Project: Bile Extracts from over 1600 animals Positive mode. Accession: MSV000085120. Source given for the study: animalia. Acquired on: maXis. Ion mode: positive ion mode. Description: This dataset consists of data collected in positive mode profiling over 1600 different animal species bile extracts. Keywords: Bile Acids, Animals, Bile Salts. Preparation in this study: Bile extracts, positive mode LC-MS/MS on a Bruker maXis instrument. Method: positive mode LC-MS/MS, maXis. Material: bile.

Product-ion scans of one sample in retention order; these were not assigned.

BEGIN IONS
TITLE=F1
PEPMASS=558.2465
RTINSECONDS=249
558.247 999
555.248 132
556.255 107
126.020 59
337.251 50
335.237 44
462.267 41
148.001 40
541.240 35
522.234 33
540.244 32
504.203 31
522.200 30
173.103 29
523.243 29
184.076 29
506.230 28
242.001 28
520.220 27
523.213 27
555.189 26
353.228 25
END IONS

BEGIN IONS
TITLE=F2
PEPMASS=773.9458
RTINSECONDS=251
462.265 999
480.276 417
463.269 293
498.287 279
337.251 155
481.279 121
516.298 103
499.291 90
464.265 83
338.254 45
482.277 40
517.302 32
END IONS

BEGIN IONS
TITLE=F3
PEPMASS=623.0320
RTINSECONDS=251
540.006 999
623.032 978
477.989 428
558.016 368
475.993 251
393.968 233
455.985 216
413.977 171
415.973 148
541.008 129
331.953 120
351.959 91
457.983 76
289.943 73
353.955 54
125.991 54
291.938 53
478.985 50
559.024 46
311.947 44
287.942 42
269.938 42
END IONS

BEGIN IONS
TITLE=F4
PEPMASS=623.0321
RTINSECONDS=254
540.006 999
623.030 988
477.988 363
558.018 308
393.970 250
475.991 211
455.988 190
415.970 141
413.977 136
541.012 117
331.951 113
351.959 97
457.982 63
289.941 61
395.968 51
353.956 51
333.946 46
329.958 45
291.937 44
478.985 44
125.989 44
559.018 41
END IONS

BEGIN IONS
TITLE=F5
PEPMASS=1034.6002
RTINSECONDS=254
462.265 999
480.276 495
463.269 330
498.286 315
481.279 159
337.250 123
516.297 106
499.290 101
464.267 97
1031.594 51
482.278 49
338.254 36
517.300 35
1032.597 33
500.288 33
END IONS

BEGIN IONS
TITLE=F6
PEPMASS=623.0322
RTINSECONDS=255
540.005 999
623.031 946
477.989 379
558.018 360
393.970 238
455.987 212
475.993 196
413.976 168
415.972 146
331.952 139
541.007 115
351.959 100
289.943 86
457.980 65
478.994 51
395.965 50
287.947 48
559.018 47
290.927 46
353.955 46
329.958 45
333.948 43
END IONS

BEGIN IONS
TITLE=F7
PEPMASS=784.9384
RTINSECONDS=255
538.280 999
462.265 866
539.285 336
480.274 321
463.268 261
520.271 229
498.285 215
337.251 167
481.281 121
502.260 111
540.283 93
413.264 88
464.265 73
521.276 68
516.298 66
499.292 59
395.256 52
338.257 48
482.283 39
319.240 34
522.271 31
541.280 30
END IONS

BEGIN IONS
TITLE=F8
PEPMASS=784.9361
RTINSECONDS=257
462.264 999
538.280 981
480.278 457
539.282 336
520.271 312
463.266 280
498.287 261
337.250 158
481.278 135
540.277 115
502.262 110
413.267 89
464.261 82
521.271 77
516.295 64
499.286 55
319.242 52
484.251 49
338.250 43
395.254 34
539.200 31
END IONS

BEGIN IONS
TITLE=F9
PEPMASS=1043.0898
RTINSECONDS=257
538.279 999
498.286 637
480.277 558
462.267 517
516.301 345
539.282 302
1031.596 277
1032.602 256
499.284 215
463.267 165
481.282 155
517.296 139
480.217 133
462.212 95
337.248 89
540.275 70
539.210 68
520.267 66
500.286 61
1033.599 57
498.183 54
516.215 52
END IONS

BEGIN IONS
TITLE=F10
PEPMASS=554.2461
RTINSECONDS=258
554.245 999
536.237 116
537.235 45
148.002 45
500.219 37
520.257 23
502.258 20
519.228 19
518.211 16
484.251 15
521.283 15
473.320 15
395.253 15
464.291 14
516.164 13
538.239 13
184.073 11
486.248 10
484.179 9
537.123 8
502.216 8
474.319 8
END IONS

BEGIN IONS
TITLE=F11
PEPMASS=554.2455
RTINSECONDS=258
554.245 999
536.233 140
518.229 43
484.252 35
537.242 34
148.002 28
413.264 25
500.218 24
538.283 22
538.250 21
536.167 20
519.230 16
502.262 15
552.233 13
485.258 13
473.291 10
534.189 10
337.258 10
506.230 10
501.189 9
520.240 9
520.282 9
END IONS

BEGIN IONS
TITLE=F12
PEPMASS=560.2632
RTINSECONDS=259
560.264 999
558.261 45
554.251 40
555.261 32
557.257 30
516.163 29
524.246 25
436.315 23
558.201 23
436.347 21
522.238 18
462.253 18
523.225 17
506.225 17
518.206 14
395.268 14
209.132 14
485.237 14
525.227 13
537.242 13
173.128 12
227.169 12
END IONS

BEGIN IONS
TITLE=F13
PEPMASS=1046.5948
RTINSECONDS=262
415.319 999
433.329 862
480.277 797
498.287 484
416.324 339
481.281 244
434.335 237
451.336 169
397.307 157
966.636 140
499.290 138
462.267 104
469.353 101
967.645 73
513.287 72
482.280 66
126.021 63
495.277 61
452.344 57
379.298 57
253.194 46
520.270 43
END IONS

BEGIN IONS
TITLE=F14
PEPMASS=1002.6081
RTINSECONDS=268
464.281 999
465.284 322
482.291 152
466.282 96
483.295 48
500.301 32
END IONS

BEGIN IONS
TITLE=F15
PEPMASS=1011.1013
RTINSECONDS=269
464.281 999
522.285 984
482.292 419
523.288 295
465.286 278
500.304 163
483.294 130
504.277 101
524.287 101
999.611 95
466.285 93
1000.605 61
480.279 45
501.306 45
498.287 41
484.286 40
462.265 36
486.262 35
END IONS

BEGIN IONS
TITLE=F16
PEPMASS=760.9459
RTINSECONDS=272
464.280 999
522.284 632
465.284 310
504.272 268
486.261 265
523.290 192
482.293 126
466.284 90
505.275 84
524.287 68
487.268 64
483.296 46
500.304 36
148.003 32
339.266 30
END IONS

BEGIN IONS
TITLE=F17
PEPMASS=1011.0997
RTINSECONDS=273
522.285 999
464.282 972
482.293 413
465.285 326
523.289 313
500.302 165
483.299 121
504.277 111
466.283 98
524.284 93
999.603 90
1000.615 58
484.294 42
501.308 42
505.279 40
525.286 33
486.269 33
1001.606 33
END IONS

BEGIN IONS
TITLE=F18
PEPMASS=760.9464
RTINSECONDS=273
464.280 999
522.285 618
504.275 298
465.282 284
486.261 270
523.290 200
482.292 148
505.277 91
466.285 90
487.262 61
524.281 52
483.297 46
148.006 34
END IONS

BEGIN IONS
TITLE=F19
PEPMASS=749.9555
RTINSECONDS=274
464.281 999
465.285 284
482.290 107
466.283 97
339.266 43
483.298 37
END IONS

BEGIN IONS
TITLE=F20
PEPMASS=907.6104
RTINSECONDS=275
354.277 999
372.287 667
464.281 401
408.308 352
337.252 263
355.284 236
373.293 225
390.296 192
465.291 128
409.315 81
338.249 62
482.293 59
466.287 53
356.280 43
243.179 34
END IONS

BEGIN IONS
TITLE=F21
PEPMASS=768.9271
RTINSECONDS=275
464.281 999
522.284 286
465.285 278
466.281 113
486.265 94
504.274 79
482.297 75
502.230 63
523.293 63
339.270 57
340.266 36
END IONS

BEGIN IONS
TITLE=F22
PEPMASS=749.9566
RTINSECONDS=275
464.281 999
465.284 288
482.290 119
466.282 96
339.267 49
483.295 36
END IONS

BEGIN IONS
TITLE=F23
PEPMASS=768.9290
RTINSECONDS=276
464.280 999
465.283 327
522.285 324
504.271 125
486.264 109
466.284 97
523.291 71
465.231 67
482.287 58
502.228 53
544.263 48
339.261 41
208.065 41
503.234 38
201.169 34
321.257 30
END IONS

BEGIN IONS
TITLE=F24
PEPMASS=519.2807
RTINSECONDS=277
486.264 999
464.281 590
148.002 552
502.228 319
504.275 258
465.283 199
339.267 124
503.236 106
201.163 99
487.270 93
215.176 70
208.062 67
161.134 65
361.249 60
466.286 52
126.020 51
321.252 48
302.142 47
288.120 44
175.146 41
202.170 33
340.267 31
END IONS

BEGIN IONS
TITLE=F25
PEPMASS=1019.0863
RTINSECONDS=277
522.286 999
464.281 959
482.292 303
465.285 266
523.287 235
483.293 114
500.303 107
504.271 103
466.282 73
544.266 67
1001.543 49
524.285 49
484.297 45
462.262 39
501.309 35
983.510 35
498.285 34
999.605 33
965.502 32
END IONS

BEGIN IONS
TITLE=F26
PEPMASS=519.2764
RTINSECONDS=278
486.264 999
148.003 578
464.281 575
502.231 279
504.274 236
465.285 185
339.267 129
201.163 123
487.265 102
208.061 78
126.021 76
466.276 70
503.232 68
215.178 61
288.121 43
302.136 43
175.145 38
340.255 36
361.247 34
161.130 32
END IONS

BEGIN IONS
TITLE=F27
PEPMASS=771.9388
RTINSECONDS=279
464.281 999
522.286 759
465.287 398
486.265 298
504.271 285
523.288 235
487.267 103
505.284 94
544.269 87
466.276 82
502.237 80
339.264 67
524.282 64
482.290 56
201.164 41
545.269 36
148.001 33
483.298 31
END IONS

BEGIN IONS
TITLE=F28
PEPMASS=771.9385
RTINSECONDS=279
464.278 999
522.286 826
486.263 359
465.284 342
504.269 317
523.292 263
466.282 116
487.268 101
502.228 99
482.294 93
505.264 68
524.291 64
544.261 60
503.231 50
201.162 46
339.265 41
340.269 40
505.209 33
520.247 32
126.020 31
208.068 31
END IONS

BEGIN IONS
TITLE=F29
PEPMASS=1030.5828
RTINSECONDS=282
464.282 999
522.283 575
482.295 435
465.286 360
500.304 181
544.268 171
523.288 164
504.272 98
466.280 90
483.283 77
524.280 64
484.274 61
464.185 50
501.308 49
1021.587 47
999.614 37
484.307 36
482.215 34
522.187 32
951.586 31
1002.534 31
486.258 30
END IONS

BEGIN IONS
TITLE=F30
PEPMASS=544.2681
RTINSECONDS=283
544.268 999
526.253 83
542.224 29
461.337 25
524.234 20
528.388 20
473.319 19
508.214 18
236.060 18
490.304 17
197.135 17
255.222 17
462.290 17
527.262 16
397.315 16
171.113 16
242.014 16
142.076 15
511.739 14
405.266 14
208.129 14
486.253 14
END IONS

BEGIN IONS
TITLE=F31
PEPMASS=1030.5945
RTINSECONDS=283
464.280 999
465.286 257
482.292 193
417.333 132
399.323 110
466.281 67
500.304 54
483.294 52
418.334 46
497.285 38
400.327 35
522.282 32
END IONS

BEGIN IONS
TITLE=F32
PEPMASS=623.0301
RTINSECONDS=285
540.005 999
623.032 996
477.989 363
558.016 316
475.994 225
393.971 224
455.987 177
413.976 151
541.011 138
415.973 132
331.953 117
351.958 91
289.940 69
457.985 61
353.953 60
478.988 51
269.935 48
559.017 43
290.929 42
373.961 42
333.948 41
125.990 40
END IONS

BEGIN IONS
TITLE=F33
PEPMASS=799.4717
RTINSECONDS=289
417.335 999
399.323 871
497.292 340
418.337 289
400.326 245
479.282 176
498.301 108
515.309 73
419.341 60
533.317 59
435.351 50
480.284 49
401.335 45
END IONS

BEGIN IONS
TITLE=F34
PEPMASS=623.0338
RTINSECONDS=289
540.006 999
623.031 956
477.989 411
558.016 341
475.994 270
393.971 244
455.986 214
413.976 178
415.973 146
331.952 141
541.013 140
289.945 87
351.958 82
353.956 69
478.986 67
457.979 62
125.990 62
287.947 58
269.938 55
329.957 53
290.928 51
395.967 49
END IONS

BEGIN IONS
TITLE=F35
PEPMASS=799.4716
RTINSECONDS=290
417.334 999
399.324 899
418.338 392
497.288 360
400.325 279
479.280 216
498.297 110
480.284 78
435.346 58
515.304 55
419.342 54
464.283 42
533.319 39
499.311 37
457.333 31
END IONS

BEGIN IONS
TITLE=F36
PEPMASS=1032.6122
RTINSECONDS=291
464.283 999
465.283 286
482.293 185
417.333 136
500.301 81
399.328 75
475.339 73
466.285 61
479.272 51
483.297 50
497.297 36
END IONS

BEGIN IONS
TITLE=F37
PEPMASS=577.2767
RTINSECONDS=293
577.278 999
142.938 131
538.248 119
575.262 59
539.248 55
544.292 25
541.245 23
148.007 22
461.303 19
457.315 18
556.261 17
202.106 17
475.332 17
573.265 17
379.296 16
524.255 14
175.100 14
542.276 14
363.242 14
557.250 14
144.934 13
571.258 13
END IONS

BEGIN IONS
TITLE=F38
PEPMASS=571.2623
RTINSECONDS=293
571.260 999
475.335 188
553.252 109
476.336 82
457.300 81
554.242 66
569.240 54
491.297 48
535.234 43
473.293 29
475.241 27
517.220 27
248.084 22
145.105 21
399.305 20
139.079 19
553.149 19
244.170 18
407.160 18
457.228 18
236.108 18
492.268 17
END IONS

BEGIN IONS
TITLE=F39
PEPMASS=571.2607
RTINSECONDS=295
571.263 999
475.341 254
553.254 133
476.328 77
457.321 66
553.210 65
491.340 51
535.251 51
554.258 47
535.223 44
491.286 44
184.077 42
569.240 38
527.268 37
244.999 36
413.314 36
518.172 36
504.291 33
475.251 30
555.189 28
492.321 27
457.247 26
END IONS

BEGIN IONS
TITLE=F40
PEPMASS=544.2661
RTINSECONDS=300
544.263 999
175.155 68
542.237 67
133.106 62
128.145 51
140.067 49
457.316 45
476.270 44
542.277 43
399.317 42
241.183 41
304.930 41
120.081 39
198.065 39
128.009 38
END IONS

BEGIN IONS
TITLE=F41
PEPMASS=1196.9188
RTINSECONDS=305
414.296 999
415.299 290
432.303 110
805.596 41
416.300 33
END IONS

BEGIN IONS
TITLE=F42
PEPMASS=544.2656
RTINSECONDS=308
544.271 999
395.327 47
244.098 33
396.989 33
195.102 32
493.304 32
323.262 31
542.220 30
377.303 28
142.937 27
411.324 26
431.306 26
126.027 25
230.100 25
413.366 24
359.122 24
375.213 24
END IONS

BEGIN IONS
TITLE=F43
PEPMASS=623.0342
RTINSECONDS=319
623.034 999
540.004 948
558.014 374
477.988 365
455.985 254
475.996 242
393.967 225
331.956 180
541.008 150
415.972 138
413.973 138
289.941 113
351.959 92
457.980 83
478.988 62
352.953 55
353.950 53
395.957 52
269.940 52
248.978 51
287.948 45
291.941 44
END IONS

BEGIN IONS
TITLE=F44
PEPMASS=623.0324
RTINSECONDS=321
540.007 999
623.031 832
477.989 451
558.016 297
475.993 259
393.966 219
455.985 210
415.973 195
413.975 148
331.953 138
541.009 135
351.958 99
289.942 87
478.987 78
287.946 71
395.967 67
353.958 65
269.937 62
309.949 59
333.955 58
125.992 58
291.939 57
END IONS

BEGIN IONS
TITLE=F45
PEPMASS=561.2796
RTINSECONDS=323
561.282 999
142.937 615
526.292 232
148.004 160
527.304 104
142.911 64
528.311 51
526.249 51
546.330 42
522.235 38
187.140 37
437.224 37
352.164 36
160.952 35
559.236 34
314.147 33
559.046 33
139.106 32
189.152 32
527.381 32
540.266 31
135.107 31
END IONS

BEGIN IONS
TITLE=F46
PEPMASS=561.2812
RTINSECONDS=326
561.283 999
142.937 696
148.004 84
528.308 75
441.324 49
526.277 33
175.140 30
144.932 27
189.163 26
159.115 26
143.940 23
464.278 22
201.164 22
END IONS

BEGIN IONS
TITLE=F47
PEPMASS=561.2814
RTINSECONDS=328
142.937 999
561.281 728
464.280 74
441.326 64
148.003 60
528.298 57
141.018 40
526.291 37
442.349 35
559.267 33
441.251 31
END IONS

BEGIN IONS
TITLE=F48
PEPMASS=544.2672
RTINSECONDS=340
544.268 999
184.071 415
487.294 116
104.101 88
228.191 73
485.200 65
339.257 64
175.062 59
163.113 56
250.102 56
505.206 56
161.132 55
247.041 55
END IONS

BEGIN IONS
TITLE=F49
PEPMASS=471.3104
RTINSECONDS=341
184.075 999
453.310 952
104.105 828
454.305 579
431.225 369
278.194 334
128.951 330
273.906 296
END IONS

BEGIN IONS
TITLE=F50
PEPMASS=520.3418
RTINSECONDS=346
184.072 999
148.004 185
486.264 150
104.109 120
185.077 102
487.268 90
105.109 82
125.000 55
339.268 49
314.273 47
437.278 47
504.266 42
201.169 41
361.249 37
360.280 36
171.117 36
227.960 36
502.332 35
146.964 35
184.021 34
316.147 33
349.930 33
END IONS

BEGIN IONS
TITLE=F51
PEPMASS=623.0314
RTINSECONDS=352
540.004 999
623.033 851
477.990 318
558.014 249
393.971 196
476.000 139
455.985 134
413.970 120
541.012 118
415.971 110
331.954 101
289.945 74
125.989 71
351.951 68
269.940 62
373.955 59
395.967 54
290.928 49
287.951 47
457.981 46
559.023 44
478.992 44
END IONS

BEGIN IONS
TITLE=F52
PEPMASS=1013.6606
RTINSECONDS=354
518.321 999
459.247 408
519.322 295
104.106 293
460.253 95
1013.663 68
520.324 49
END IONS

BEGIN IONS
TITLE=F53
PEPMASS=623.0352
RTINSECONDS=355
623.031 999
540.007 944
477.991 367
558.018 341
393.972 232
455.985 227
475.995 186
413.977 174
541.009 154
331.957 119
415.969 116
478.984 86
351.959 82
457.986 75
395.967 71
291.943 64
352.949 58
309.951 55
287.951 54
476.993 54
559.024 54
329.956 52
END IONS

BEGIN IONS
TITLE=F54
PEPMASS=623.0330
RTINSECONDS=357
540.005 999
623.031 983
477.993 324
558.013 317
393.970 251
475.991 236
413.978 183
455.987 180
415.975 167
331.949 148
541.007 108
351.957 93
395.967 74
457.985 69
289.944 67
457.964 63
353.949 56
125.989 54
247.927 53
311.943 51
349.956 50
291.942 48
END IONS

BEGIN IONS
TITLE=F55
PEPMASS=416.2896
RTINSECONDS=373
184.072 999
193.159 220
185.072 135
127.029 85
397.307 67
119.087 65
145.103 45
197.132 43
149.117 37
194.167 37
185.027 36
330.100 36
109.059 35
115.061 35
303.181 34
199.122 34
183.986 33
173.030 33
268.191 33
309.309 33
END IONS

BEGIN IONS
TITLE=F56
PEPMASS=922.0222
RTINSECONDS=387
301.135 999
922.008 437
302.138 169
644.017 151
546.342 91
302.110 81
184.077 77
226.956 65
518.975 65
123.102 64
408.178 60
END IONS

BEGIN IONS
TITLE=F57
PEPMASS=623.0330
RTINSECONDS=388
540.006 999
623.032 977
477.983 330
558.018 310
475.988 240
415.969 216
455.986 215
393.973 189
331.952 112
457.985 103
413.969 89
353.959 88
541.008 84
289.940 83
269.937 79
393.941 74
351.960 71
559.006 70
395.965 69
329.957 62
391.974 57
291.938 54
END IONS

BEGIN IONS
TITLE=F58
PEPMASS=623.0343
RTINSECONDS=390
540.003 999
623.035 993
477.988 490
558.015 331
393.972 217
455.981 196
475.993 190
540.998 174
415.974 150
413.976 121
351.958 101
331.949 86
289.946 84
373.956 76
352.949 70
457.975 68
353.955 60
478.993 59
290.923 58
391.977 52
311.951 52
269.945 49
END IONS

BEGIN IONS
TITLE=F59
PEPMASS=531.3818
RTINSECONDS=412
531.385 999
489.290 109
369.331 52
195.000 50
184.071 44
399.324 43
135.002 40
158.971 39
200.967 37
490.262 35
471.282 34
467.920 31
198.997 30
104.100 30
END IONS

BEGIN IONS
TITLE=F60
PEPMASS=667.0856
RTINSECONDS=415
622.029 999
347.196 185
623.036 156
621.923 108
152.058 73
622.908 66
558.006 55
664.449 54
197.133 48
END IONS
